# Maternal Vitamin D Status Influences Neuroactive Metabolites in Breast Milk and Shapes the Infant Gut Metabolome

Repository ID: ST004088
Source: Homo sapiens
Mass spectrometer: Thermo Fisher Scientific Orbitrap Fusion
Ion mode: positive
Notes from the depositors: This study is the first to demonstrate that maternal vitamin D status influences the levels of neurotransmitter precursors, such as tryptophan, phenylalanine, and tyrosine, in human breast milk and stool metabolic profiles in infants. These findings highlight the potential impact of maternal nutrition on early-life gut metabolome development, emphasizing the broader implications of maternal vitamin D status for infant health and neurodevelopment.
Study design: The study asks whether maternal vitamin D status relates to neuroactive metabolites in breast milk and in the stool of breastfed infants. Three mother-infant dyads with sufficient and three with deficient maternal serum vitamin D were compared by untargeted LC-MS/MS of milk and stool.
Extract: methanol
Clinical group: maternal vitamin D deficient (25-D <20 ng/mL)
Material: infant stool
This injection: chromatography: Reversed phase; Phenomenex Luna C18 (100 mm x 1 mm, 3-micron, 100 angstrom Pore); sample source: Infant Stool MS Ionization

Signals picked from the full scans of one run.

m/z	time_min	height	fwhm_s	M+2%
358.1792	9.67	1.8e4	8	-
482.1281	9.68	5.5e4	13	-
238.1298	9.68	2.8e4	119	-
458.1814	9.69	2.2e4	8	-
551.7602	9.71	3.5e4	8	-
490.6159	9.71	3.2e4	11	-
224.1117	9.71	2.3e4	9	-
371.3639	9.71	1.6e4	10	-
113.0710	9.74	1.6e4	151	-
227.1026	9.75	5.0e4	10	-
111.0918	9.75	2.3e4	112	-
196.0829	9.77	3.8e4	7	-
371.3006	9.78	6.0e4	8	-
140.0819	9.78	4.0e4	152	-
212.0778	9.79	2.4e4	8	-
126.1026	9.80	3.0e4	112	-
450.2211	9.80	1.5e4	9	-
196.1261	9.81	2.4e4	34	-
371.3404	9.81	1.7e4	17	-
316.2117	9.82	1.9e4	7	-
202.1074	9.83	2.0e4	10	-
319.0348	9.83	1.6e4	6	-
240.1805	9.84	1.3e5	24	-
371.2634	9.84	1.5e4	40	-
466.1606	9.85	1.6e4	7	-
158.0356	9.85	1.5e4	8	-
371.3004	9.87	4.9e4	6	-
188.0649	9.90	2.3e4	5	-
424.2073	9.90	1.8e4	7	-
217.1046	9.91	2.4e4	23	-
219.0763	9.92	1.6e4	8	-
204.0892	9.93	2.8e4	5	-
575.4043	9.94	6.6e4	10	11
130.0651	9.94	5.9e4	10	-
118.0651	9.94	5.4e4	9	-
132.0808	9.94	4.5e4	9	-
206.0941	9.94	4.0e4	8	-
237.0869	9.94	3.9e4	9	-
409.1865	9.94	2.9e4	6	-
220.0842	9.94	1.9e4	8	-
159.0916	9.94	1.0e5	9	-
189.0675	9.95	1.6e4	9	-
144.0807	9.96	7.4e4	9	-
221.0920	9.96	6.6e4	10	-
170.0600	9.96	4.1e4	8	-
160.0757	9.96	2.0e4	9	-
157.0760	9.96	1.5e4	10	-
143.0728	9.97	1.5e4	9	-
158.0964	10.00	2.4e4	19	-
205.1041	10.00	1.7e4	8	-
372.3038	10.02	1.5e4	9	-
160.0968	10.02	2.2e4	9	-
371.3661	10.09	1.7e4	21	-
252.0727	10.09	1.5e4	7	-
246.1699	10.10	3.2e4	8	-
384.1147	10.10	1.3e5	8	-
371.3287	10.11	6.3e4	21	-
598.2336	10.11	4.7e4	10	-
129.0546	10.14	1.2e5	26	-
371.3005	10.17	5.7e4	16	-
121.0284	10.22	2.5e4	8	-
196.0605	10.24	2.5e4	9	-
434.2170	10.26	1.8e4	7	-
271.1288	10.27	1.6e4	8	-
377.1816	10.31	1.9e4	8	-
372.3040	10.31	1.6e4	6	-
359.0907	10.32	2.9e4	11	-
316.2117	10.34	4.8e4	10	-
371.3287	10.34	6.7e4	13	-
129.0546	10.35	1.1e5	5	-
371.3006	10.36	6.2e4	8	-
338.0182	10.38	2.5e4	7	-
196.0591	10.38	2.2e4	7	-
213.0619	10.39	2.6e4	7	-
171.1016	10.39	1.7e4	12	-
371.3285	10.40	6.1e4	37	-
169.0185	10.40	2.3e4	10	-
462.7235	10.42	2.4e4	7	-
290.0446	10.42	2.1e4	7	-
372.3041	10.42	1.6e4	9	-
171.1015	10.42	1.5e4	2	-
275.1059	10.43	5.1e4	38	-
259.0137	10.43	4.0e4	11	-
216.1594	10.45	3.3e4	8	-
371.3353	10.45	2.5e4	6	-
129.0546	10.46	1.1e5	13	-
275.1237	10.48	2.6e4	7	-
371.3007	10.48	6.7e4	9	-
393.1402	10.53	1.4e4	11	-
297.0941	10.56	3.1e4	7	-
245.9882	10.56	2.3e4	8	-
249.9593	10.56	2.1e4	8	-
214.0533	10.57	3.4e4	7	-
371.3402	10.57	1.9e4	4	-
217.1070	10.59	1.5e4	4	-
129.0546	10.60	1.1e5	9	-
371.3006	10.63	5.6e4	7	-
133.0860	10.63	1.5e4	17	-
261.1308	10.64	5.0e4	11	-
217.1070	10.66	1.5e4	3	-
256.1755	10.67	5.0e4	10	-
181.0720	10.67	2.3e4	9	-
327.0455	10.70	1.4e4	8	-
371.2618	10.72	1.6e4	6	-
236.1281	10.73	2.1e4	9	-
372.3038	10.73	1.6e4	4	-
242.0110	10.73	1.8e4	37	-
129.0546	10.74	1.1e5	3	-
217.1069	10.80	1.5e4	5	-
289.0852	10.81	1.1e5	10	-
371.3007	10.81	6.8e4	13	-
298.1859	10.81	2.7e4	12	-
253.1282	10.81	2.1e4	8	-
196.0605	10.81	1.7e4	9	-
135.1016	10.83	1.7e4	46	-
129.0546	10.85	1.1e5	22	-
209.1384	10.86	2.9e4	13	-
216.1594	10.86	2.5e4	8	-
131.5230	10.86	1.6e4	8	-
278.0110	10.88	4.9e4	7	-
281.9821	10.89	4.4e4	9	-
282.9899	10.89	1.6e4	9	-
140.5283	10.89	1.5e4	4	-
202.0387	10.89	3.9e4	7	-
254.1962	10.89	2.8e4	10	-
418.0342	10.89	1.6e4	7	-
293.0677	10.89	1.4e4	5	-
235.9766	10.90	2.2e4	9	-
323.0086	10.90	1.7e4	8	-
263.1390	10.91	1.0e5	45	-
107.0492	10.91	1.7e4	10	-
371.3006	10.94	6.5e4	6	-
217.1070	10.95	1.5e4	10	-
264.1424	10.96	1.7e4	38	-
371.3286	10.97	5.5e4	14	-
195.6009	10.97	1.5e4	9	-
163.0424	10.98	1.9e4	6	-
299.0806	11.00	1.9e4	8	-
261.1233	11.00	1.6e4	8	-
204.1142	11.00	2.5e4	13	-
286.2012	11.02	1.4e4	13	-
372.3038	11.04	1.5e4	3	-
254.1023	11.06	2.1e4	9	-
138.0550	11.07	2.1e4	9	-
330.1658	11.09	3.2e4	8	-
609.8869	11.09	3.0e4	11	-
305.1570	11.09	7.5e4	8	-
181.0734	11.09	3.2e4	8	-
371.3290	11.10	6.6e4	11	-
161.0647	11.10	1.7e4	8	-
609.5517	11.11	2.0e4	11	-
284.1784	11.12	9.7e4	8	-
224.0917	11.12	8.6e4	8	-
160.0968	11.12	8.2e4	10	-
178.0863	11.12	1.6e4	10	-
203.6499	11.14	2.7e4	8	-
295.1149	11.15	3.9e4	8	-
371.3664	11.15	1.6e4	12	-
129.0546	11.17	1.1e5	2	-
226.1273	11.17	1.8e4	7	-
296.1321	11.18	3.2e4	8	-
201.1598	11.19	3.1e4	7	-
518.1909	11.22	2.6e4	7	-
192.0689	11.23	4.8e4	8	-
371.3005	11.24	6.5e4	9	-
342.2122	11.27	3.2e4	8	-
282.0972	11.27	1.9e4	8	-
297.1544	11.27	1.6e4	9	-
412.2538	11.27	1.5e4	7	-
229.1183	11.27	1.5e4	8	-
373.2695	11.28	2.4e4	10	-
217.1067	11.29	1.5e4	3	-
238.1801	11.31	1.7e4	8	-
279.1703	11.32	1.7e4	10	-
204.0867	11.35	1.8e4	3	-
298.2224	11.36	7.3e4	7	-
129.0546	11.37	1.1e5	12	-
253.1645	11.37	6.5e4	9	-
281.1318	11.37	4.9e4	8	-
148.9770	11.37	2.8e4	288	-
171.1015	11.37	1.7e4	6	-
169.9773	11.38	1.3e5	58	-
139.9879	11.38	1.1e5	88	-
302.1498	11.38	5.1e4	24	-
343.1321	11.38	4.4e4	8	-
371.1921	11.38	2.8e4	9	-
400.3500	11.38	2.2e4	517	-
217.1221	11.38	1.4e4	10	-
393.1515	11.39	8.2e4	7	-
129.0546	11.40	1.2e5	6	-
371.3273	11.40	8.4e4	9	-
593.1567	11.40	2.1e4	18	-
358.1652	11.40	1.6e4	11	-
418.3797	11.40	1.4e4	33	-
372.3043	11.41	1.4e4	9	-
447.3465	11.42	2.3e4	22	-
474.7116	11.42	1.8e4	8	-
345.2313	11.43	9.9e4	9	-
365.1572	11.43	1.8e4	9	-
371.2644	11.43	1.7e4	18	-
111.9684	11.44	2.9e4	316	-
260.0739	11.44	1.9e4	7	-
188.0917	11.44	1.9e4	158	-
349.1832	11.44	9.4e4	9	-
171.9930	11.44	2.9e4	265	-
183.0778	11.44	1.5e4	7	-
158.0029	11.45	5.2e4	325	-
227.1026	11.45	1.6e4	7	-
236.9386	11.46	4.0e4	101	-
173.5448	11.46	1.4e4	13	-
313.0852	11.47	4.1e4	7	-
328.1601	11.47	2.5e4	8	-
363.1584	11.47	2.0e4	8	-
306.1369	11.47	1.9e4	8	-
120.0236	11.47	1.6e4	271	-
147.0652	11.48	1.0e5	245	-
217.1070	11.48	1.8e4	8	-
356.1914	11.48	1.6e4	9	-
130.9665	11.49	3.2e4	266	-
261.1233	11.49	1.6e4	6	-
327.0780	11.49	1.5e4	11	-
172.9563	11.50	4.9e4	318	-
129.0546	11.51	1.2e5	7	-
115.9641	11.51	1.0e5	943	-
371.3288	11.51	9.9e4	7	-
114.9715	11.51	4.5e4	307	-
587.3389	11.51	1.8e4	6	-
117.9595	11.52	4.1e4	823	-
615.8388	11.52	1.8e4	9	-
133.9747	11.52	1.6e4	107	-
182.9852	11.53	1.0e5	671	-
371.3323	11.53	6.8e4	10	-
371.3662	11.53	1.8e4	10	-
343.1321	11.61	6.3e4	7	-
358.2073	11.61	3.5e4	8	-
386.2383	11.61	3.7e4	8	-
341.1806	11.61	3.1e4	8	-
281.1318	11.62	2.0e4	8	-
268.2118	11.64	1.6e4	14	-
223.1540	11.64	2.5e4	14	-
312.2016	11.64	1.9e4	11	-
334.1397	11.65	4.3e4	8	-
344.2067	11.65	4.1e4	8	-
298.2224	11.68	1.8e4	10	-
433.2363	11.68	3.3e4	7	-
287.0807	11.68	2.2e4	11	-
342.2486	11.69	6.5e4	9	-
297.1907	11.70	5.8e4	8	-
105.0006	11.70	2.0e4	7	-
393.2093	11.71	7.7e4	8	-
409.1832	11.72	1.7e4	9	-
430.2432	11.74	2.7e4	7	-
390.2591	11.74	1.8e4	9	-
342.0689	11.75	3.1e4	8	-
347.1236	11.76	1.5e4	8	-
377.1451	11.77	8.6e4	7	-
326.1710	11.77	7.5e4	11	-
414.7070	11.77	1.5e4	10	-
190.1074	11.78	4.2e4	7	-
144.1019	11.80	2.8e4	10	-
129.0546	11.81	1.1e5	12	-
371.3006	11.81	7.2e4	9	-
372.1863	11.81	2.6e4	9	-
355.1600	11.81	1.9e4	8	-
250.1437	11.83	6.0e4	9	-
327.0869	11.86	6.2e4	7	-
385.2066	11.88	2.8e4	8	-
165.9829	11.88	1.6e4	14	-
402.2332	11.89	2.6e4	9	-
430.2643	11.89	2.4e4	9	-
222.0761	11.89	1.7e4	8	-
156.0478	11.90	1.4e4	20	-
371.3288	11.91	5.5e4	12	-
238.1074	11.93	2.4e4	7	-
343.0818	11.93	1.6e4	7	-
129.0546	11.93	1.0e5	7	-
346.2224	11.93	9.2e4	8	-
437.2353	11.93	6.3e4	9	-
356.2279	11.93	1.6e4	15	-
453.2093	11.93	1.5e4	8	-
227.1040	11.95	1.6e4	7	-
358.2436	11.97	4.6e4	8	-
371.3006	11.99	5.3e4	8	-
386.2746	11.99	5.1e4	8	-
341.2169	11.99	5.1e4	9	-
342.2486	11.99	1.9e4	8	-
312.2380	12.00	4.3e4	9	-
238.2013	12.00	1.8e4	10	-
267.1802	12.01	4.4e4	12	-
243.1339	12.01	7.2e4	7	-
193.1435	12.02	1.6e4	16	-
399.1859	12.04	2.4e4	10	-
265.1182	12.05	3.4e4	7	-
416.2124	12.08	3.6e4	8	-
429.2326	12.08	2.3e4	10	-
371.3007	12.09	5.9e4	9	-
474.2904	12.11	2.3e4	10	-
210.1125	12.11	1.4e4	6	-
371.3289	12.11	5.7e4	9	-
446.2592	12.11	2.8e4	10	-
497.2354	12.13	1.5e4	8	-
481.2614	12.14	5.2e4	8	-
324.2015	12.14	1.6e4	8	-
371.3288	12.17	4.5e4	6	-
365.2324	12.19	1.0e5	8	-
255.1162	12.19	8.5e4	8	-
371.3005	12.19	5.6e4	3	-
347.2216	12.19	4.0e4	8	-
299.1059	12.19	1.6e4	6	-
278.1598	12.20	2.7e4	12	-
347.1236	12.20	1.5e4	7	-
366.2358	12.21	2.4e4	8	-
186.1489	12.21	1.5e4	20	-
385.2430	12.22	5.7e4	8	-
430.3007	12.22	4.8e4	7	-
402.2695	12.22	4.6e4	9	-
371.3282	12.22	6.8e4	13	-
129.0546	12.24	1.1e5	13	-
218.1298	12.25	3.7e4	10	-
243.1339	12.26	2.5e4	8	-
311.2063	12.29	5.3e4	11	-
356.2643	12.29	4.6e4	11	-
518.3165	12.29	3.0e4	10	-
443.2119	12.29	1.6e4	9	-
358.2437	12.29	1.5e4	9	-
550.3691	12.30	1.5e4	8	-
116.1070	12.31	5.9e4	22	-
490.2853	12.32	3.1e4	8	-
460.2384	12.33	2.5e4	9	-
525.2875	12.35	4.4e4	8	-
473.2589	12.35	2.9e4	8	-
240.1429	12.36	6.4e4	8	-
191.0532	12.36	3.5e4	10	-
162.0550	12.36	1.6e4	10	-
231.6297	12.37	1.8e4	6	-
371.3007	12.38	5.9e4	18	-
174.9534	12.40	1.9e4	72	-
429.2691	12.41	3.9e4	9	-
446.2956	12.42	3.8e4	9	-
474.3268	12.42	3.2e4	6	-
252.1430	12.45	7.7e4	9	-
371.3291	12.45	5.1e4	10	-
370.2434	12.45	1.6e4	13	-
500.2673	12.45	1.5e4	8	-
340.1866	12.50	8.0e4	11	-
371.3296	12.50	4.7e4	11	-
200.1434	12.51	1.1e5	8	-
524.1804	12.51	6.6e4	8	-
372.2590	12.51	6.0e4	12	-
400.2903	12.51	4.6e4	10	-
197.0505	12.51	3.7e4	8	-
154.0322	12.51	2.8e4	7	-
569.3135	12.51	2.8e4	9	-
156.0478	12.51	2.8e4	8	-
517.2849	12.51	2.3e4	9	-
562.3424	12.51	2.1e4	9	-
296.9752	12.51	2.0e4	7	-
425.2392	12.52	1.9e4	7	-
402.2695	12.52	1.6e4	9	-
196.0427	12.53	4.2e4	8	-
534.3115	12.53	2.4e4	9	-
355.2326	12.54	5.3e4	11	-
504.2644	12.54	2.0e4	9	-
251.1351	12.54	2.0e4	10	-
487.2381	12.54	1.6e4	9	-
232.0274	12.56	9.6e4	12	-
123.0441	12.56	2.3e4	8	-
416.3004	12.59	2.8e4	8	-
129.0546	12.61	1.1e5	32	-
273.0294	12.62	6.4e4	10	-
371.3007	12.62	5.6e4	9	-
473.2951	12.62	3.1e4	9	-
636.4152	12.64	6.4e4	9	-
299.0848	12.64	5.4e4	7	-
183.0341	12.64	3.1e4	8	-
490.3216	12.64	2.7e4	9	-
518.3529	12.64	2.5e4	9	-
296.1830	12.64	2.1e4	9	-
318.0759	12.64	1.9e4	6	-
355.2145	12.64	1.6e4	9	-
165.9829	12.64	1.4e4	24	-
608.3841	12.65	1.2e5	9	8
591.3577	12.65	9.7e4	9	9
371.3292	12.65	5.0e4	12	-
232.1179	12.65	1.8e4	7	-
613.3393	12.65	1.7e4	8	-
312.1441	12.68	2.3e4	8	-
174.0550	12.69	3.6e4	12	-
578.3373	12.70	2.0e4	9	-
281.1958	12.70	2.0e4	15	-
561.3108	12.70	1.6e4	9	-
330.2275	12.71	3.6e4	11	-
377.2273	12.71	2.6e4	7	-
548.2905	12.74	1.6e4	8	-
416.2852	12.75	5.8e4	11	-
399.2586	12.75	5.3e4	10	-
444.3163	12.75	4.0e4	9	-
414.2696	12.75	1.7e4	10	-
369.2118	12.75	1.5e4	11	-
349.2372	12.75	1.5e4	8	-
